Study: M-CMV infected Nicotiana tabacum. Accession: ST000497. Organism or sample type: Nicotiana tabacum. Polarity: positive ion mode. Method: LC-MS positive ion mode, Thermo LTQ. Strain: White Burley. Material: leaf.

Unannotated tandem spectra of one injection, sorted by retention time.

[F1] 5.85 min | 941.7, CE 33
(405.2 : 3.2), (497.5 : 8.1), (523.6 : 5.1), (659.6 : 100.0), (660.6 : 26.1), (685.5 : 80.7), (686.7 : 22.2), (779.9 : 10.7), (780.9 : 3.9), (905.9 : 3.2)

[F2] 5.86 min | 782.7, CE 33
(457.5 : 4.4), (467.3 : 4.7), (481.6 : 7.7), (483.6 : 6.5), (495.7 : 7.5), (498.4 : 4.9), (502.5 : 16.7), (507.3 : 7.8), (509.5 : 14.9), (520.7 : 13.3), (521.7 : 6.9), (523.8 : 8.6), (535.5 : 5.0), (537.5 : 16.9), (597.8 : 8.5), (599.0 : 6.4), (600.9 : 5.0), (721.0 : 38.8), (721.7 : 100.0), (722.8 : 12.6), (723.6 : 4.1), (745.5 : 16.9), (746.6 : 5.2), (747.8 : 4.1), (748.9 : 7.7), (762.7 : 5.4), (763.5 : 9.5), (764.6 : 5.5)

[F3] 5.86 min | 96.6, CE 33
(96.0 : 100.0), (96.9 : 16.7)

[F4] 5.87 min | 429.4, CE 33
(137.1 : 5.0), (149.1 : 6.9), (163.0 : 19.2), (165.0 : 100.0), (166.1 : 5.9), (175.2 : 7.4), (177.1 : 5.4), (189.1 : 3.6), (191.0 : 7.5), (201.2 : 5.9), (203.1 : 4.3), (205.3 : 21.9), (215.1 : 3.4), (219.1 : 9.7), (233.1 : 4.3), (247.1 : 4.0), (289.3 : 4.0), (303.4 : 3.7), (317.3 : 3.3), (401.4 : 17.1), (411.5 : 18.4)

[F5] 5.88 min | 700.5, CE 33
(357.5 : 9.4), (429.4 : 19.0), (430.5 : 3.6), (681.2 : 5.3), (682.7 : 9.2), (683.5 : 100.0)

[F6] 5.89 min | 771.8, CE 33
(491.4 : 94.5), (492.4 : 20.7), (493.4 : 100.0), (494.5 : 22.8), (519.6 : 46.1), (520.5 : 11.8), (521.6 : 37.1), (522.6 : 9.8), (573.7 : 5.9), (591.5 : 9.8)

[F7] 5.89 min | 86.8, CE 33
(86.1 : 9.7), (86.9 : 100.0)

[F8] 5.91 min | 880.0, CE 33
(287.0 : 100.0), (577.7 : 20.0), (578.6 : 34.7), (579.7 : 17.6), (594.7 : 8.4), (596.0 : 12.5), (597.5 : 24.5), (598.7 : 14.0), (599.7 : 9.2), (600.7 : 12.7), (601.7 : 24.6), (602.7 : 18.1), (603.8 : 12.3), (604.7 : 14.7), (605.6 : 16.6), (619.9 : 9.1), (621.5 : 15.2), (622.7 : 10.1), (623.6 : 10.0), (625.7 : 10.9), (793.6 : 26.1), (810.7 : 10.2), (820.9 : 8.5), (821.8 : 15.3), (846.8 : 32.8), (847.8 : 11.8), (860.9 : 19.1), (861.7 : 13.3)

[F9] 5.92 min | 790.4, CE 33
(603.6 : 3.3), (605.7 : 100.0)

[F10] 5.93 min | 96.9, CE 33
(69.0 : 0.8), (97.0 : 100.0)

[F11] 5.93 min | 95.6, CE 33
(95.0 : 22.3), (96.0 : 100.0)

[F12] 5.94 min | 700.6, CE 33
(357.3 : 19.7), (358.4 : 3.1), (375.1 : 3.8), (429.3 : 38.4), (430.4 : 3.9), (681.4 : 9.9), (683.0 : 31.8), (683.6 : 100.0)

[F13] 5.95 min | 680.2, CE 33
(423.3 : 7.8), (491.4 : 5.1), (505.5 : 4.2), (661.5 : 4.9), (662.8 : 14.7), (663.5 : 100.0)

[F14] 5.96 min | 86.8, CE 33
(54.9 : 0.1), (68.9 : 0.1), (86.9 : 100.0)

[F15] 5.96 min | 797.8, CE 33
(519.5 : 100.0), (520.6 : 21.6)

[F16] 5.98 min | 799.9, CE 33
(519.4 : 58.8), (520.4 : 100.0), (521.4 : 17.8)

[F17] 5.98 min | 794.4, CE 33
(335.3 : 7.6), (595.6 : 12.7), (596.7 : 4.1), (613.7 : 100.0), (614.7 : 38.3), (757.5 : 6.5)

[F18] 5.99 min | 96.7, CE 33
(95.9 : 100.0), (96.9 : 16.0)

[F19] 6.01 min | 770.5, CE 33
(261.4 : 9.9), (313.5 : 55.2), (335.5 : 13.1), (392.9 : 17.4), (431.5 : 10.4), (463.4 : 11.1), (465.6 : 59.2), (469.5 : 28.5), (485.3 : 16.3), (491.5 : 31.3), (492.6 : 25.9), (495.6 : 43.9), (496.7 : 10.6), (509.6 : 24.4), (510.8 : 25.5), (519.5 : 16.8), (523.6 : 57.1), (524.5 : 15.6), (552.0 : 10.6), (573.7 : 43.1), (591.4 : 100.0), (597.4 : 10.9), (709.6 : 20.8), (735.9 : 30.7), (738.5 : 9.8), (750.8 : 24.0), (751.8 : 30.9), (752.6 : 11.5)

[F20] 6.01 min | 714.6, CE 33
(534.5 : 18.6), (696.6 : 100.0)

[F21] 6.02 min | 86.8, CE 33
(86.0 : 5.4), (86.9 : 100.0)

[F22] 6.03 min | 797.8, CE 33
(519.5 : 100.0), (520.5 : 23.0)

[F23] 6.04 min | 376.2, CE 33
(359.2 : 100.0)

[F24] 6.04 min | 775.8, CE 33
(497.4 : 42.5), (498.5 : 8.7), (519.4 : 100.0), (520.4 : 23.7)

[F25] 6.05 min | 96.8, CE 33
(69.1 : 0.2), (96.8 : 100.0)

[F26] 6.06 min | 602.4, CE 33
(307.4 : 9.5), (309.4 : 3.8), (333.4 : 3.3), (335.4 : 14.1), (337.6 : 3.8), (475.4 : 3.4), (493.7 : 4.8), (567.6 : 20.3), (585.6 : 100.0)

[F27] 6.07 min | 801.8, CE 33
(519.5 : 29.8), (521.4 : 100.0), (522.5 : 21.0), (523.5 : 13.6)

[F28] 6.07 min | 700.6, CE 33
(269.2 : 6.3), (357.4 : 42.4), (358.5 : 7.4), (375.1 : 5.2), (411.4 : 5.0), (429.3 : 100.0), (430.4 : 10.3), (643.6 : 4.3), (681.3 : 29.2), (682.3 : 9.7), (683.5 : 48.5)

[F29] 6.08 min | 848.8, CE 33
(547.6 : 11.8), (549.6 : 100.0), (550.7 : 5.3), (551.7 : 9.2), (573.5 : 11.4), (574.6 : 5.4), (575.6 : 58.8), (576.8 : 8.6), (577.7 : 45.1), (601.6 : 8.3), (602.9 : 4.2), (603.7 : 23.3), (811.9 : 3.7), (829.1 : 4.4), (829.9 : 9.6), (830.9 : 6.8), (831.8 : 11.1)

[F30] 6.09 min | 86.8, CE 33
(69.0 : 0.1), (86.9 : 100.0)
